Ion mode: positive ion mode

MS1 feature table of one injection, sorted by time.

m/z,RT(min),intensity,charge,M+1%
703.672,16.12,2.5e1,-,-
456.437,16.12,1.7e1,-,-
471.320,16.12,1.7e1,-,-
607.583,16.13,6.6e1,-,-
575.511,16.13,4.6e1,-,-
651.641,16.13,3.8e1,-,-
528.523,16.13,3.2e1,-,-
597.590,16.13,3.1e1,-,-
544.483,16.13,2.6e1,-,-
521.479,16.13,2.2e1,-,-
596.597,16.13,7.3e1,-,-
676.655,16.13,6.7e1,-,-
658.605,16.13,6.4e1,1,56
635.603,16.13,4.9e1,-,-
542.551,16.13,3.9e1,-,-
146.976,16.13,3.6e1,-,-
265.959,16.13,3.5e1,-,-
362.909,16.13,2.9e1,-,-
683.606,16.13,2.2e1,-,-
102.086,16.13,1.7e1,-,-
508.468,16.14,5.7e1,-,-
430.901,16.14,4.6e1,-,-
541.538,16.14,3.9e1,-,-
587.516,16.14,3.5e1,-,-
612.613,16.14,2.9e1,-,-
136.018,16.14,1.8e1,-,-
512.503,16.15,6.1e1,-,-
184.979,16.15,4.3e1,-,-
657.584,16.15,3.8e1,-,-
601.521,16.15,3.6e1,-,-
515.365,16.15,1.6e1,-,-
602.552,16.16,7.1e1,-,-
633.590,16.16,5.6e1,-,-
704.689,16.16,3.9e1,-,-
694.694,16.16,3.4e1,-,-
498.880,16.16,2.4e1,-,-
511.485,16.16,2.4e1,-,-
644.582,16.17,6.3e1,-,-
139.987,16.17,3.6e1,-,-
611.603,16.17,3.1e1,-,-
701.663,16.17,2.4e1,-,-
685.396,16.17,1.5e1,-,-
598.593,16.18,4.3e1,-,-
707.698,16.18,2.7e1,-,-
718.691,16.18,2.5e1,-,-
495.472,16.18,1.9e1,-,-
749.729,16.18,1.4e1,-,-
496.475,16.18,5.0e1,-,-
720.708,16.18,3.1e1,-,-
547.491,16.18,2.8e1,-,-
533.478,16.18,2.3e1,-,-
660.624,16.19,7.6e1,-,-
301.283,16.19,4.3e1,-,-
682.622,16.19,4.2e1,-,-
492.446,16.19,3.3e1,-,-
182.962,16.19,2.4e1,-,-
756.696,16.19,1.6e1,-,-
522.486,16.20,6.4e1,-,-
607.573,16.20,6.2e1,-,-
556.555,16.20,4.3e1,-,-
570.583,16.20,3.8e1,-,-
521.471,16.20,2.7e1,-,-
291.209,16.20,2.6e1,-,-
519.451,16.20,2.1e1,-,-
702.832,16.20,1.9e1,-,-
240.227,16.20,1.7e1,-,-
672.618,16.21,6.0e1,1,62
157.081,16.21,5.8e1,-,-
631.569,16.21,5.0e1,-,-
643.576,16.21,3.7e1,-,-
514.511,16.21,3.1e1,-,-
103.954,16.21,2.6e1,-,-
485.374,16.21,2.4e1,-,-
470.449,16.21,2.2e1,-,-
492.430,16.21,2.0e1,-,-
593.563,16.22,6.5e1,-,-
619.569,16.22,5.6e1,-,-
605.555,16.22,5.6e1,-,-
645.600,16.22,4.7e1,-,-
670.598,16.22,4.3e1,-,-
575.517,16.22,3.9e1,-,-
567.551,16.23,6.6e1,-,-
665.653,16.23,4.1e1,-,-
486.489,16.23,2.0e1,-,-
713.643,16.23,2.0e1,-,-
633.596,16.24,6.1e1,-,-
583.573,16.24,4.7e1,-,-
586.510,16.24,4.5e1,-,-
637.633,16.24,3.6e1,-,-
677.660,16.24,3.6e1,-,-
532.471,16.24,3.4e1,-,-
145.952,16.24,2.1e1,-,-
616.556,16.24,8.2e1,-,-
362.916,16.24,3.3e1,-,-
540.330,16.24,2.3e1,-,-
527.529,16.24,2.3e1,-,-
469.914,16.24,2.2e1,-,-
483.464,16.24,1.8e1,-,-
560.502,16.25,6.4e1,-,-
498.489,16.25,4.2e1,-,-
584.589,16.25,4.1e1,-,-
693.679,16.25,2.6e1,-,-
610.598,16.26,7.7e1,-,-
607.580,16.26,6.3e1,-,-
581.567,16.26,6.2e1,-,-
522.492,16.26,5.7e1,-,-
649.621,16.26,5.2e1,-,-
265.954,16.26,4.3e1,-,-
506.454,16.26,3.8e1,-,-
523.478,16.26,3.2e1,-,-
533.457,16.26,2.1e1,-,-
105.952,16.26,1.5e1,-,-
630.578,16.27,8.1e1,-,-
718.691,16.27,3.2e1,-,-
517.436,16.27,1.4e1,-,-
638.637,16.28,7.0e1,-,-
510.487,16.28,6.2e1,-,-
565.535,16.28,5.8e1,-,-
688.651,16.28,5.6e1,-,-
615.539,16.28,4.0e1,-,-
527.518,16.28,3.1e1,-,-
634.863,16.28,2.9e1,-,-
726.668,16.28,2.5e1,1,67
744.702,16.28,2.5e1,-,-
136.019,16.28,1.7e1,-,-
399.299,16.28,1.7e1,-,-
628.564,16.29,5.7e1,1,58
675.632,16.29,4.9e1,-,-
706.676,16.29,4.7e1,-,-
637.130,16.29,4.1e1,-,-
434.320,16.29,2.6e1,-,-
534.485,16.29,6.2e1,-,-
614.546,16.29,5.9e1,-,-
635.608,16.29,5.9e1,-,-
685.613,16.29,2.3e1,-,-
421.315,16.29,2.0e1,-,-
742.686,16.29,1.8e1,-,-
596.593,16.30,8.2e1,-,-
406.325,16.30,7.0e1,-,-
605.566,16.31,6.8e1,-,-
658.614,16.31,6.0e1,-,-
642.582,16.31,5.4e1,-,-
666.657,16.31,4.5e1,-,-
537.492,16.31,4.4e1,-,-
733.731,16.31,1.8e1,-,-
182.960,16.31,1.6e1,-,-
646.602,16.32,8.3e1,-,-
550.512,16.32,8.1e1,-,-
522.483,16.32,5.8e1,-,-
600.531,16.32,5.2e1,-,-
617.556,16.32,4.6e1,-,-
570.578,16.32,4.2e1,-,-
684.625,16.32,4.1e1,-,-
670.601,16.32,3.8e1,-,-
496.315,16.32,2.5e1,-,-
518.325,16.32,1.8e1,-,-
664.644,16.33,7.3e1,-,-
540.528,16.33,6.3e1,-,-
589.529,16.33,4.5e1,-,-
525.502,16.33,4.1e1,-,-
319.288,16.33,2.7e1,-,-
290.200,16.33,2.2e1,-,-
696.712,16.33,1.9e1,-,-
567.543,16.34,6.3e1,-,-
651.635,16.34,4.7e1,-,-
617.547,16.34,4.6e1,-,-
542.536,16.34,4.6e1,-,-
663.627,16.34,4.3e1,-,-
601.531,16.34,3.4e1,-,-
689.665,16.34,3.1e1,-,-
145.956,16.34,1.5e1,-,-
636.625,16.35,8.1e1,-,-
621.586,16.35,6.6e1,-,-
506.454,16.35,3.4e1,-,-
362.923,16.35,3.3e1,-,-
383.281,16.35,3.0e1,-,-
139.981,16.35,2.9e1,-,-
730.707,16.35,2.6e1,-,-
646.612,16.35,8.2e1,-,-
546.482,16.35,4.3e1,-,-
520.465,16.35,3.8e1,-,-
521.462,16.35,2.7e1,-,-
474.293,16.35,2.7e1,-,-
478.418,16.35,1.9e1,-,-
406.321,16.36,7.4e1,-,-
664.652,16.36,6.9e1,-,-
520.471,16.36,5.9e1,-,-
512.500,16.36,5.1e1,-,-
496.471,16.36,4.4e1,-,-
598.592,16.36,3.8e1,-,-
698.636,16.36,3.4e1,-,-
641.543,16.36,3.2e1,-,-
511.494,16.36,3.0e1,-,-
500.500,16.36,2.7e1,-,-
469.913,16.36,2.4e1,-,-
143.954,16.36,2.3e1,-,-
663.436,16.36,1.9e1,-,-
638.621,16.37,7.7e1,-,-
658.605,16.37,6.2e1,-,-
565.542,16.37,5.1e1,-,-
661.612,16.37,4.6e1,-,-
700.648,16.37,4.5e1,-,-
533.477,16.37,3.0e1,-,-
115.085,16.37,2.1e1,-,-
647.592,16.38,5.1e1,-,-
611.588,16.38,4.4e1,-,-
671.609,16.38,3.4e1,-,-
730.693,16.38,3.1e1,-,-
103.953,16.38,2.8e1,-,-
607.571,16.39,6.8e1,-,-
656.588,16.39,5.4e1,-,-
659.605,16.39,4.5e1,-,-
508.475,16.39,4.2e1,-,-
537.500,16.39,3.8e1,-,-
601.517,16.39,3.7e1,-,-
657.600,16.39,2.9e1,-,-
557.563,16.39,2.0e1,-,-
452.289,16.39,2.0e1,-,-
599.502,16.39,1.9e1,-,-
678.664,16.40,6.1e1,-,-
579.544,16.40,5.6e1,-,-
631.578,16.40,4.5e1,-,-
498.887,16.40,3.1e1,-,-
492.435,16.40,2.1e1,-,-
516.438,16.40,2.0e1,-,-
593.559,16.40,6.7e1,-,-
551.517,16.40,5.2e1,-,-
553.532,16.40,5.1e1,-,-
362.916,16.40,4.3e1,-,-
482.461,16.40,2.9e1,-,-
766.705,16.40,1.9e1,-,-
595.583,16.41,6.3e1,-,-
583.584,16.41,4.2e1,-,-
498.483,16.41,3.5e1,-,-
549.502,16.41,3.4e1,-,-
706.714,16.41,3.2e1,-,-
518.442,16.41,2.8e1,-,-
702.837,16.41,2.7e1,-,-
707.703,16.41,2.2e1,-,-
493.438,16.41,1.7e1,-,-
413.268,16.42,3.7e1,-,-
760.738,16.42,2.7e1,-,-
742.673,16.42,2.7e1,-,-
721.702,16.42,2.6e1,-,-
685.404,16.42,1.9e1,-,-
610.600,16.43,7.8e1,-,-
144.977,16.43,7.1e1,-,-
540.536,16.43,6.2e1,-,-
494.455,16.43,4.2e1,-,-
486.496,16.43,1.7e1,-,-
644.586,16.44,6.6e1,-,-
146.978,16.44,4.1e1,-,-
573.489,16.44,2.8e1,-,-
705.694,16.44,2.1e1,-,-
724.676,16.44,1.7e1,-,-
624.615,16.45,7.3e1,-,-
642.570,16.45,5.9e1,-,-
577.529,16.45,5.4e1,-,-
677.641,16.45,4.8e1,-,-
555.538,16.45,4.5e1,-,-
492.448,16.45,2.3e1,-,-
139.983,16.45,2.3e1,-,-
711.632,16.45,1.8e1,-,-
689.645,16.46,3.9e1,-,-
714.668,16.46,3.2e1,-,-
616.562,16.46,7.0e1,-,-
665.636,16.46,3.7e1,-,-
684.619,16.46,3.6e1,-,-
509.471,16.46,2.7e1,-,-
905.717,16.46,2.5e1,-,-
763.503,16.46,1.7e1,-,-
472.471,16.46,1.6e1,-,-
750.515,16.47,3.4e1,1,48
542.551,16.47,3.0e1,-,-
744.718,16.47,2.6e1,-,-
443.327,16.47,1.9e1,-,-
401.927,16.47,1.8e1,-,-
762.778,16.47,1.6e1,-,-
157.079,16.48,7.9e1,-,-
579.552,16.48,5.8e1,-,-
661.625,16.48,5.0e1,-,-
673.623,16.48,4.9e1,-,-
569.565,16.48,4.3e1,-,-
561.501,16.48,3.8e1,-,-
535.493,16.48,3.7e1,-,-
434.345,16.48,2.1e1,-,-
669.576,16.48,1.4e1,-,-
624.629,16.49,7.1e1,-,-
623.610,16.49,5.8e1,-,-
609.598,16.49,5.6e1,-,-
534.489,16.49,5.0e1,-,-
749.512,16.49,4.3e1,-,-
547.479,16.49,3.3e1,-,-
521.470,16.49,2.9e1,-,-
517.434,16.49,1.6e1,-,-
499.490,16.49,1.5e1,-,-
548.504,16.50,7.3e1,-,-
494.444,16.50,3.8e1,-,-
528.531,16.50,2.4e1,-,-
507.458,16.50,1.5e1,-,-
662.632,16.51,7.4e1,-,-
397.315,16.51,6.6e1,-,-
674.637,16.51,6.2e1,-,-
619.567,16.51,5.5e1,-,-
635.606,16.51,5.1e1,-,-
146.978,16.51,4.3e1,-,-
659.600,16.51,4.2e1,-,-
675.617,16.51,4.2e1,-,-
523.484,16.51,3.1e1,-,-
485.334,16.51,1.4e1,-,-
524.504,16.51,7.0e1,-,-
397.322,16.51,5.9e1,-,-
628.556,16.51,5.4e1,-,-
705.504,16.51,4.5e1,-,-
718.690,16.51,3.7e1,-,-
570.584,16.51,3.3e1,-,-
484.468,16.51,3.0e1,-,-
699.635,16.51,2.6e1,-,-
742.688,16.51,2.1e1,-,-
726.646,16.51,1.9e1,-,-
529.384,16.51,1.8e1,-,-
646.614,16.52,7.7e1,-,-
338.336,16.52,3.1e1,-,-
484.460,16.52,2.6e1,-,-
393.285,16.52,1.9e1,-,-
144.979,16.53,8.3e1,-,-
265.959,16.53,6.4e1,-,-
652.641,16.53,6.2e1,-,-
560.506,16.53,5.8e1,-,-
526.510,16.53,5.7e1,-,-
629.554,16.53,5.0e1,-,-
556.565,16.53,3.5e1,-,-
559.473,16.53,3.4e1,-,-
561.493,16.53,3.4e1,-,-
657.603,16.53,3.2e1,-,-
338.328,16.53,2.4e1,-,-
730.706,16.53,2.1e1,-,-
557.553,16.53,1.8e1,-,-
676.649,16.54,7.0e1,1,56
688.640,16.54,5.1e1,-,-
631.580,16.54,4.6e1,-,-
655.581,16.54,3.6e1,-,-
143.065,16.54,2.4e1,-,-
441.324,16.54,2.3e1,-,-
341.249,16.54,1.7e1,-,-
579.546,16.55,5.9e1,-,-
574.520,16.55,5.3e1,-,-
563.517,16.55,5.3e1,-,-
661.467,16.55,5.0e1,-,-
637.619,16.55,4.7e1,-,-
666.656,16.55,4.5e1,-,-
671.588,16.55,3.8e1,-,-
587.500,16.55,3.7e1,-,-
696.642,16.55,3.0e1,-,-
478.431,16.55,1.8e1,-,-
136.014,16.55,1.7e1,-,-
568.564,16.56,8.0e1,-,-
610.611,16.56,7.9e1,-,-
690.672,16.56,4.9e1,-,-
586.516,16.56,4.6e1,-,-
571.480,16.56,3.3e1,-,-
685.420,16.56,2.6e1,-,-
565.539,16.57,5.1e1,-,-
591.533,16.57,5.0e1,-,-
619.582,16.57,4.8e1,-,-
512.503,16.57,4.4e1,-,-
544.471,16.57,2.7e1,-,-
468.426,16.57,1.5e1,-,-
421.318,16.57,1.5e1,-,-
548.505,16.57,7.7e1,-,-
624.618,16.57,7.2e1,-,-
656.565,16.57,5.1e1,-,-
510.488,16.57,4.7e1,-,-
558.482,16.57,2.7e1,-,-
326.874,16.57,1.7e1,-,-
596.590,16.58,8.4e1,-,-
692.682,16.58,4.5e1,-,-
551.514,16.58,4.4e1,-,-
668.594,16.58,3.0e1,-,-
509.474,16.58,2.2e1,-,-
357.251,16.58,1.6e1,-,-
414.256,16.58,1.6e1,-,-
102.075,16.58,1.4e1,-,-
362.920,16.59,5.4e1,-,-
589.531,16.59,4.4e1,-,-
498.893,16.59,3.8e1,-,-
617.435,16.59,3.6e1,-,-
486.497,16.59,2.3e1,-,-
301.139,16.59,1.4e1,-,-
631.569,16.60,6.4e1,-,-
536.505,16.60,6.0e1,-,-
560.497,16.60,4.3e1,-,-
532.475,16.60,3.5e1,-,-
523.488,16.60,2.8e1,-,-
573.495,16.60,2.7e1,-,-
513.488,16.60,1.9e1,-,-
614.546,16.61,5.9e1,-,-
666.646,16.61,5.7e1,-,-
591.544,16.61,5.0e1,-,-
704.678,16.61,4.6e1,-,-
